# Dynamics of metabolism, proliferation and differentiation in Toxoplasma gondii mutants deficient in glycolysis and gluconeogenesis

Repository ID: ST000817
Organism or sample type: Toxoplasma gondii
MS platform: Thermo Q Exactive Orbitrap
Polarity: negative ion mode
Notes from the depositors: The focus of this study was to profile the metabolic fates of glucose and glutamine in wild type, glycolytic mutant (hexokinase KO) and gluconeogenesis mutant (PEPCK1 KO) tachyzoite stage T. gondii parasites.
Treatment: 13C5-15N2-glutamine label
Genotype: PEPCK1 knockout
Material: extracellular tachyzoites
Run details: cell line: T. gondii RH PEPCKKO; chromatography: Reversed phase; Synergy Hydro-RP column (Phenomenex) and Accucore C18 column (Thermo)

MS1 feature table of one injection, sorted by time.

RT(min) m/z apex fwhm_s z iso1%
17.12 529.147 2.2e5 10 1 28
17.12 332.922 2.0e5 10 - -
17.12 231.087 1.6e5 20 - -
17.12 724.873 1.2e5 6 - -
17.12 604.873 1.2e5 8 - -
17.12 501.116 9.9e4 11 - -
17.12 227.092 8.4e4 5 - -
17.12 166.050 8.2e4 12 - -
17.13 583.119 2.4e5 9 - -
17.13 468.897 2.0e5 10 - -
17.13 597.135 1.5e5 7 - -
17.13 458.869 1.1e5 10 - -
17.13 481.905 1.0e5 12 - -
17.13 733.280 7.3e4 7 - -
17.13 665.123 6.7e4 5 - -
17.13 811.532 6.5e4 6 - -
17.13 166.925 6.3e4 7 - -
17.13 787.081 6.2e4 4 - -
17.13 355.959 2.9e5 13 - -
17.13 240.929 2.6e5 12 - -
17.13 500.853 1.4e5 11 - -
17.13 462.163 9.5e4 14 - -
17.13 589.902 8.5e4 4 - -
17.13 627.909 7.6e4 6 - -
17.13 378.276 7.6e4 17 - -
17.13 839.486 7.6e4 2 - -
17.13 782.832 6.9e4 7 - -
17.13 223.097 6.5e4 13 - -
17.13 170.943 3.6e5 15 - -
17.13 536.885 1.4e5 9 - -
17.13 172.940 1.2e5 15 - -
17.13 184.915 1.2e5 14 - -
17.13 526.856 9.0e4 11 - -
17.13 160.069 8.2e4 5 - -
17.14 219.984 1.4e5 16 - -
17.14 651.107 1.4e5 8 - -
17.14 113.988 2.8e5 8 - -
17.14 155.034 2.1e5 21 - -
17.14 113.023 1.7e5 71 - -
17.14 128.958 1.1e5 13 - -
17.14 284.114 7.2e4 11 - -
17.14 158.053 6.0e4 8 - -
17.15 298.247 7.6e4 24 - -
17.15 439.112 6.3e4 7 - -
17.16 769.179 7.9e4 7 - -
17.16 264.935 1.2e5 10 - -
17.16 647.406 7.0e4 2 - -
17.16 600.325 6.9e4 11 - -
17.16 251.148 6.8e4 2 - -
17.16 207.066 6.2e4 3 - -
17.17 127.003 8.0e4 14 - -
17.17 341.233 6.9e4 4 - -
17.17 640.384 6.4e4 2 - -
17.17 153.091 6.0e4 7 - -
17.17 322.893 8.0e4 13 - -
17.18 779.208 2.5e5 9 1 36
17.18 134.046 2.4e5 15 - -
17.18 701.192 1.8e5 13 1 33
17.18 847.195 1.0e5 9 - -
17.18 665.216 1.9e5 9 1 39
17.18 692.620 6.5e4 8 - -
17.18 544.266 6.3e4 9 - -
17.20 125.060 9.8e4 20 - -
17.20 456.238 6.7e4 5 - -
17.20 828.455 6.6e4 10 - -
17.20 367.907 8.1e4 10 - -
17.20 887.289 7.3e4 7 - -
17.22 778.561 8.8e4 5 - -
17.22 831.597 7.2e4 11 - -
17.23 173.925 7.4e4 8 - -
17.23 185.962 6.6e4 5 - -
17.24 137.035 6.6e4 8 - -
17.24 640.384 3.6e5 2 1 52
17.24 666.417 2.8e5 1 1 48
17.24 695.393 2.7e5 2 1 48
17.24 644.397 1.9e5 1 - -
17.24 581.398 1.8e5 1 1 47
17.24 722.507 6.1e4 14 - -
17.25 522.285 3.6e5 18 1 32
17.25 566.347 1.4e5 3 - -
17.25 803.209 1.1e5 7 - -
17.25 225.149 1.0e5 18 - -
17.25 243.196 8.7e4 4 - -
17.25 798.526 7.2e4 8 - -
17.25 773.535 7.0e4 9 - -
17.25 860.694 6.7e4 4 - -
17.25 524.301 6.7e4 8 - -
17.25 239.015 6.2e4 7 - -
17.25 757.559 6.1e4 8 - -
17.26 175.060 6.0e4 3 - -
17.27 215.128 1.4e5 10 - -
17.29 247.810 1.9e5 10 - -
17.29 249.808 9.0e4 10 - -
17.29 179.879 8.5e4 3 - -
17.29 735.221 2.9e5 11 - -
17.29 760.468 1.7e5 10 1 46
17.29 303.145 8.4e4 4 - -
17.29 130.050 8.2e4 4 - -
17.29 396.259 7.5e4 2 - -
17.29 341.233 7.2e4 6 - -
17.29 774.483 6.7e4 10 - -
17.29 112.998 6.2e4 7 - -
17.29 362.941 9.8e4 10 - -
17.30 526.352 1.2e5 9 - -
17.30 831.661 7.2e4 4 - -
17.30 509.289 6.2e4 4 - -
17.30 299.919 1.2e5 24 - -
17.30 736.224 1.1e5 9 - -
17.30 386.862 7.7e4 8 - -
17.30 437.268 7.7e4 14 - -
17.30 205.071 6.8e4 5 - -
17.30 281.249 6.2e4 13 - -
17.30 137.966 6.1e4 9 - -
17.30 283.265 6.0e4 2 - -
17.31 146.965 1.1e5 6 - -
17.31 318.874 8.3e4 8 - -
17.31 275.114 7.8e4 5 - -
17.31 158.874 6.1e4 2 - -
17.31 294.954 1.7e5 11 - -
17.32 396.891 1.0e5 11 - -
17.32 436.878 6.3e4 6 - -
17.32 156.876 1.1e5 7 - -
17.32 284.925 1.0e5 7 - -
17.32 771.198 7.2e4 6 - -
17.33 267.072 7.7e4 17 - -
17.33 164.838 6.9e4 2 - -
17.33 169.833 7.4e4 5 - -
17.33 255.160 6.2e4 9 - -
17.33 320.871 6.2e4 5 - -
17.34 204.956 3.1e5 45 - -
17.34 328.904 1.4e5 20 - -
17.34 167.836 6.4e4 5 - -
17.34 180.812 6.1e4 2 - -
17.35 368.890 1.3e5 9 - -
17.35 221.903 1.2e5 9 - -
17.35 262.912 1.0e5 19 - -
17.36 166.832 3.5e5 8 - -
17.36 469.239 2.7e5 6 - -
17.36 504.135 2.1e5 6 1 34
17.36 498.180 1.8e5 8 - -
17.36 267.848 1.6e5 10 - -
17.36 128.974 1.3e5 28 - -
17.36 182.899 1.3e5 10 - -
17.36 146.045 1.0e5 10 - -
17.36 161.849 9.4e4 3 - -
17.36 209.081 9.2e4 7 - -
17.36 290.874 8.4e4 7 - -
17.36 502.139 8.3e4 3 - -
17.36 191.854 7.6e4 5 - -
17.36 120.954 7.5e4 6 - -
17.36 138.920 7.5e4 7 - -
17.36 232.931 7.3e4 3 - -
17.36 325.907 7.3e4 6 - -
17.36 161.864 7.3e4 7 - -
17.36 509.114 6.8e4 7 - -
17.36 219.984 6.5e4 3 - -
17.36 224.803 3.3e5 8 - -
17.36 161.841 3.0e5 6 - -
17.36 199.097 2.8e5 55 - -
17.36 124.893 2.5e5 11 - -
17.36 265.851 2.1e5 92 - -
17.36 216.937 2.1e5 6 - -
17.36 209.833 1.8e5 8 - -
17.36 259.816 1.8e5 5 - -
17.36 183.102 1.7e5 60 - -
17.36 153.055 1.7e5 41 - -
17.36 165.891 1.6e5 11 - -
17.36 187.842 1.6e5 8 - -
17.36 248.802 1.6e5 5 - -
17.36 213.113 1.6e5 50 - -
17.36 125.023 1.6e5 27 - -
17.36 169.873 1.5e5 8 - -
17.36 257.919 1.4e5 12 - -
17.36 221.842 1.3e5 12 - -
17.36 176.816 1.3e5 2 - -
17.36 220.814 1.1e5 3 - -
17.36 218.934 1.0e5 7 - -
17.36 163.846 1.0e5 5 - -
17.36 498.100 9.3e4 4 - -
17.36 191.034 8.5e4 5 - -
17.36 227.092 8.4e4 24 - -
17.36 222.886 6.5e4 6 - -
17.37 244.807 3.2e5 3 - -
17.37 145.941 3.0e5 15 - -
17.37 179.902 2.2e5 10 - -
17.37 226.801 2.2e5 9 - -
17.37 255.770 1.8e5 7 - -
17.37 227.793 1.5e5 5 - -
17.37 178.814 1.5e5 7 - -
17.37 199.061 1.4e5 3 - -
17.37 492.110 1.4e5 5 - -
17.37 201.801 1.4e5 2 - -
17.37 227.129 1.4e5 44 - -
17.37 257.768 1.3e5 7 - -
17.37 500.177 1.2e5 10 - -
17.37 219.087 1.2e5 2 - -
17.37 253.773 1.2e5 10 - -
17.37 289.129 1.1e5 4 - -
17.37 241.108 1.1e5 3 - -
17.37 218.817 1.1e5 3 - -
17.37 167.888 1.1e5 9 - -
17.37 488.151 9.6e4 6 - -
17.37 156.873 8.2e4 8 - -
17.37 229.108 7.7e4 12 - -
17.37 126.890 7.6e4 9 - -
17.37 341.234 7.3e4 2 - -
17.37 193.086 6.8e4 3 - -
17.37 315.254 6.8e4 6 - -
17.37 441.127 1.6e5 10 - -
17.37 187.941 1.4e5 22 - -
17.37 135.912 1.1e5 9 - -
17.37 443.240 1.0e5 7 - -
17.37 126.889 8.0e4 5 - -
17.37 125.883 7.9e4 5 - -
17.37 490.148 7.8e4 4 - -
17.37 127.872 6.8e4 5 - -
17.37 201.821 6.6e4 6 - -
17.38 219.845 2.2e5 10 - -
17.38 128.042 6.6e4 8 - -
17.38 171.870 1.2e5 11 - -
17.38 154.898 2.4e5 24 - -
17.38 457.100 1.1e5 7 - -
17.38 181.899 1.1e5 10 - -
17.38 175.968 9.0e4 8 - -
17.38 181.852 8.7e4 4 - -
17.38 467.243 8.6e4 8 - -
17.38 247.890 7.3e4 8 - -
17.38 114.987 6.7e4 2 - -
17.39 130.983 3.1e5 18 - -
17.39 156.895 1.8e5 24 - -
17.39 136.893 1.1e5 7 - -
17.39 832.467 6.8e4 8 - -
17.39 474.835 6.7e4 2 - -
17.39 309.861 1.6e5 8 - -
17.40 294.879 9.2e4 6 - -
17.40 508.209 8.5e4 3 - -
17.40 228.963 7.1e4 9 - -
17.40 293.883 6.5e4 3 - -
17.41 159.978 2.9e5 16 - -
17.41 278.908 2.8e5 9 - -
17.41 217.865 2.8e5 70 - -
17.41 272.959 1.3e5 7 - -
17.41 368.817 7.3e4 3 - -
17.41 127.880 7.3e4 9 - -
17.41 260.916 2.2e5 20 - -
17.41 159.859 1.0e5 9 - -
17.41 458.788 8.9e4 1 - -
17.41 244.985 6.1e4 2 - -
17.42 486.883 1.1e5 9 - -
17.42 325.833 9.9e4 15 - -
17.42 193.009 9.6e4 3 - -
17.42 321.904 8.1e4 11 - -
17.42 191.946 3.2e5 22 - -
17.42 194.924 2.6e5 19 - -
17.42 463.285 2.6e5 11 1 29
17.42 146.907 1.3e5 7 - -
17.42 238.858 9.6e4 4 - -
17.42 306.773 7.7e4 6 - -
17.42 111.044 7.1e4 8 - -
17.42 298.878 7.0e4 2 - -
17.42 374.897 6.6e4 3 - -
17.42 160.975 3.4e5 15 - -
17.42 193.876 2.6e5 12 - -
17.42 197.889 1.9e5 22 - -
17.42 234.912 1.6e5 25 - -
17.42 149.886 1.2e5 11 - -
17.42 392.870 1.2e5 14 - -
17.42 455.143 1.1e5 13 - -
17.42 181.917 8.1e4 7 - -
17.42 181.852 7.7e4 2 - -
17.43 306.909 1.7e5 10 - -
17.43 328.830 1.2e5 13 - -
17.43 337.862 8.9e4 5 - -
17.43 356.924 2.2e5 13 - -
17.43 146.922 1.9e5 17 - -
17.43 227.905 8.9e4 9 - -
17.43 364.869 8.5e4 3 - -
17.43 476.859 7.6e4 10 - -
17.44 175.827 1.8e5 8 - -
17.44 335.862 1.6e5 12 - -
17.44 134.048 1.4e5 3 - -
17.44 187.928 1.3e5 15 - -
17.44 510.802 1.2e5 12 - -
17.44 148.918 1.1e5 9 - -
17.44 387.877 1.1e5 12 - -
17.44 210.867 8.6e4 2 - -
17.44 330.827 8.1e4 8 - -
17.44 302.826 7.0e4 4 - -
17.44 319.890 3.0e5 13 - -
17.44 195.855 1.8e5 10 - -
17.44 314.854 1.3e5 13 - -
17.44 320.849 1.1e5 16 - -
17.44 308.770 7.2e4 8 - -
17.44 230.766 7.0e4 3 - -
17.45 184.857 1.9e5 14 - -
17.45 256.937 1.5e5 16 - -
17.45 195.873 9.4e4 7 - -
17.45 349.868 9.2e4 18 - -
17.45 125.060 7.2e4 2 - -
17.45 528.774 6.8e4 4 - -
17.45 243.124 6.7e4 6 - -
17.45 138.868 3.6e5 17 - -
17.45 195.836 3.4e5 10 - -
17.45 159.878 3.0e5 17 - -
17.45 143.864 2.7e5 7 - -
17.45 176.959 2.4e5 23 - -
17.45 197.852 2.3e5 9 - -
17.45 157.862 2.0e5 15 - -
17.45 122.893 1.7e5 52 - -
17.45 311.223 1.7e5 30 - -
17.45 161.875 1.7e5 5 - -
17.45 189.007 1.6e5 16 - -
17.45 318.761 1.5e5 13 - -
17.45 314.767 1.4e5 8 - -
17.45 318.852 1.1e5 15 - -
17.45 118.965 1.1e5 6 - -
17.45 124.885 9.1e4 6 - -
17.45 187.873 8.5e4 21 - -
17.45 382.842 7.5e4 11 - -
17.46 338.859 3.0e5 16 - -
17.46 157.086 2.8e5 79 - -
17.46 138.870 2.4e5 14 - -
17.46 167.070 1.8e5 54 - -
17.46 380.843 1.8e5 22 - -
17.46 203.868 1.7e5 9 - -
17.46 125.898 1.3e5 3 - -
17.46 300.829 1.3e5 18 - -
17.46 215.075 1.3e5 3 - -
17.46 424.912 1.2e5 16 - -
17.46 215.009 1.2e5 46 - -
17.46 199.849 1.1e5 9 - -
17.46 187.061 1.0e5 8 - -
17.46 564.830 1.0e5 1 - -
17.46 234.158 9.2e4 11 - -
17.46 346.895 8.5e4 10 - -
17.46 225.149 7.8e4 7 - -
17.46 143.938 6.9e4 2 - -
17.46 311.859 6.4e4 5 - -
17.46 155.070 2.3e5 44 - -
17.46 247.119 2.3e5 4 - -
17.46 197.835 1.6e5 10 - -
17.46 134.048 1.4e5 7 - -
17.46 117.055 1.4e5 15 - -
17.46 280.905 1.3e5 10 - -
17.46 174.084 1.2e5 12 - -
17.46 158.081 1.1e5 4 - -
17.46 313.239 1.1e5 34 - -
17.46 442.814 1.0e5 6 - -
17.46 201.149 8.7e4 8 - -
17.46 191.034 7.6e4 4 - -
17.46 241.144 7.1e4 3 - -
17.46 266.910 7.0e4 11 - -
17.46 112.998 6.2e4 2 - -
17.46 299.259 6.1e4 2 - -
17.46 211.061 6.0e4 3 - -
17.46 292.104 1.5e5 40 - -
17.46 173.885 1.3e5 11 - -
17.46 125.096 1.3e5 19 - -
17.46 184.950 1.0e5 26 - -
17.46 237.061 9.5e4 27 - -
17.46 638.763 8.7e4 5 - -
17.46 185.949 8.4e4 15 - -
17.46 334.824 8.0e4 10 - -
17.46 333.895 7.9e4 5 - -
17.46 465.820 7.7e4 5 - -
17.46 146.045 7.1e4 1 - -
17.46 343.925 6.8e4 7 - -
17.46 449.848 6.6e4 6 - -
17.47 390.875 2.5e5 15 - -
17.47 362.874 2.5e5 20 - -
17.47 136.931 2.1e5 23 - -
17.47 289.938 1.4e5 12 - -
17.47 149.023 1.4e5 21 - -
17.47 290.934 1.3e5 11 - -
17.47 560.819 8.9e4 15 - -
17.47 219.984 8.1e4 4 - -
17.47 259.934 7.5e4 4 - -
17.47 324.882 2.7e5 11 - -
17.47 418.895 1.6e5 11 - -
17.47 452.846 1.5e5 12 - -
17.47 492.832 1.4e5 16 - -
17.47 458.862 1.2e5 17 - -
17.47 195.050 7.8e4 6 - -
17.47 138.928 7.6e4 14 - -
17.47 275.114 7.5e4 3 - -
17.47 305.910 7.4e4 5 - -
17.47 147.941 6.4e4 10 - -
17.48 502.860 3.3e5 14 - -
17.48 570.847 2.2e5 15 - -
17.48 536.806 1.1e5 13 - -
17.48 458.788 9.2e4 12 - -
17.48 332.877 8.9e4 7 - -
17.48 148.938 7.9e4 10 - -
17.48 457.100 7.8e4 6 - -
17.48 308.907 1.9e5 15 - -
17.48 201.871 1.2e5 10 - -
17.48 350.924 9.8e4 13 - -
17.48 361.890 7.9e4 8 - -
17.48 153.899 7.2e4 5 - -
17.49 140.867 2.5e5 16 - -
